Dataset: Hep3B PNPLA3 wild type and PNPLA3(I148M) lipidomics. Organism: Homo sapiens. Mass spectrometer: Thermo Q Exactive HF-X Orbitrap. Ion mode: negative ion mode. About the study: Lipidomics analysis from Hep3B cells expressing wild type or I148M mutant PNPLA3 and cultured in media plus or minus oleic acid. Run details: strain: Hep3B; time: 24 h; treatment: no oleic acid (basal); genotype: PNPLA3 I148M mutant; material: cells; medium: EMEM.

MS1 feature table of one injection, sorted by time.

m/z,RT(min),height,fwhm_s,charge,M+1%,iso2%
738.5828,23.92,5.9e4,162,-,-,-
1141.8429,23.92,4.7e4,34,-,-,-
612.5651,23.97,9.9e4,157,-,-,-
723.6858,23.97,6.4e4,108,-,-,-
713.6203,24.00,1.9e5,153,-,-,-
723.6263,24.00,4.6e4,53,-,-,-
299.2590,24.00,4.5e4,6,-,-,-
248.9725,24.01,2.7e5,36,-,-,-
743.5954,24.01,1.9e5,181,-,-,-
485.4197,24.01,1.3e5,182,-,-,-
499.4355,24.03,3.5e5,186,-,-,-
726.6450,24.03,2.8e5,188,-,-,-
640.5954,24.03,7.2e4,76,-,-,-
248.8860,24.03,4.6e4,20,-,-,-
757.6464,24.06,8.3e4,150,1,69,-
214.4579,24.06,7.9e4,11,-,-,-
249.0303,24.06,5.3e4,16,-,-,-
556.5019,24.07,1.7e5,157,-,-,-
541.4847,24.07,1.1e5,185,-,-,-
471.4041,24.07,6.8e4,146,-,-,-
210.9159,24.07,4.1e4,20,-,-,-
243.1601,24.07,3.8e4,8,-,-,-
629.4430,24.10,6.4e4,82,-,-,-
248.8903,24.10,4.1e4,13,-,-,-
710.6497,24.12,1.4e5,188,-,-,-
742.6320,24.12,6.2e4,27,-,-,-
514.4543,24.12,4.9e4,35,-,-,-
585.5346,24.13,3.9e4,26,-,-,-
778.6374,24.15,6.2e4,97,-,-,-
781.6076,24.16,5.6e4,97,-,-,-
615.5028,24.19,3.8e4,78,-,-,-
686.5087,24.21,4.3e4,17,-,-,-
748.6189,24.22,8.7e4,146,-,-,-
486.4227,24.22,5.5e4,76,-,-,-
823.6234,24.22,5.1e4,13,-,-,-
795.5878,24.24,4.8e4,42,1,59,-
1027.8661,24.25,3.2e5,195,-,-,-
265.1478,24.25,4.4e4,30,-,-,-
703.5906,24.28,5.3e4,67,-,-,-
705.7130,24.28,4.0e4,49,-,-,-
599.5075,24.28,3.9e4,82,-,-,-
227.0922,24.30,5.5e4,22,-,-,-
329.2332,24.30,5.2e4,36,-,-,-
1011.8709,24.31,1.1e5,149,-,-,-
458.3917,24.31,4.4e4,11,-,-,-
773.6415,24.34,6.0e4,38,-,-,-
637.5900,24.34,5.4e4,100,-,-,-
248.8898,24.34,5.1e4,42,-,-,-
204.0409,24.34,4.0e4,36,-,-,-
709.6463,24.36,2.7e5,188,-,-,-
727.6002,24.36,1.1e5,157,1,54,-
732.6248,24.36,6.4e4,43,-,-,-
249.0338,24.36,5.4e4,7,-,-,-
410.9514,24.36,4.0e4,56,-,-,-
611.5624,24.37,2.0e5,184,-,-,-
214.4600,24.37,7.2e4,21,-,-,-
248.9451,24.37,6.1e4,52,-,-,-
795.6344,24.39,4.8e4,88,-,-,-
242.9945,24.40,4.7e4,19,-,-,-
569.5152,24.42,7.3e4,159,-,-,-
636.6383,24.42,4.0e4,32,-,-,-
248.9725,24.43,2.4e5,31,-,-,-
249.0304,24.43,4.3e4,37,-,-,-
557.5025,24.43,4.0e4,36,-,-,-
1079.8583,24.45,4.6e4,47,-,-,-
1008.9005,24.46,4.2e4,37,-,-,-
761.6045,24.48,5.8e4,39,-,-,-
1017.8370,24.48,4.9e4,26,-,-,-
741.5693,24.48,4.0e4,37,-,-,-
1028.8693,24.49,2.3e5,195,-,-,-
667.6253,24.49,1.0e5,129,-,-,-
737.5802,24.51,1.2e5,163,-,-,-
812.5854,24.51,5.4e4,48,-,-,-
695.6555,24.52,1.0e5,51,-,-,-
862.5937,24.52,4.1e4,24,-,-,-
658.4775,24.52,4.1e4,42,-,-,-
799.6094,24.54,1.2e5,99,-,-,-
793.6291,24.55,2.7e5,133,1,52,-
214.4563,24.58,7.6e4,19,-,-,-
569.4944,24.60,3.9e4,26,-,-,-
685.5057,24.61,7.0e4,40,-,-,-
639.5939,24.63,1.5e5,157,-,-,-
770.5743,24.63,7.0e4,57,-,-,-
815.6041,24.64,1.5e5,97,-,-,-
570.5179,24.64,4.8e4,17,-,-,-
769.5701,24.70,1.4e5,98,-,-,-
1029.8725,24.71,1.0e5,128,-,-,-
471.3870,24.71,5.3e4,57,-,-,-
297.0592,24.71,4.7e4,19,-,-,-
649.5119,24.73,6.7e4,97,-,-,-
214.4605,24.73,6.2e4,11,-,-,-
1097.8600,24.73,4.4e4,41,-,-,-
717.6108,24.73,4.1e4,14,-,-,-
608.6071,24.74,3.8e4,13,-,-,-
529.4712,24.79,4.2e4,16,-,-,-
713.5373,24.80,5.6e4,12,-,-,-
719.5865,24.82,1.2e5,151,-,-,-
845.5974,24.82,6.9e4,42,-,-,-
840.6217,24.83,7.5e4,40,1,65,-
860.5904,24.88,3.2e5,98,-,-,-
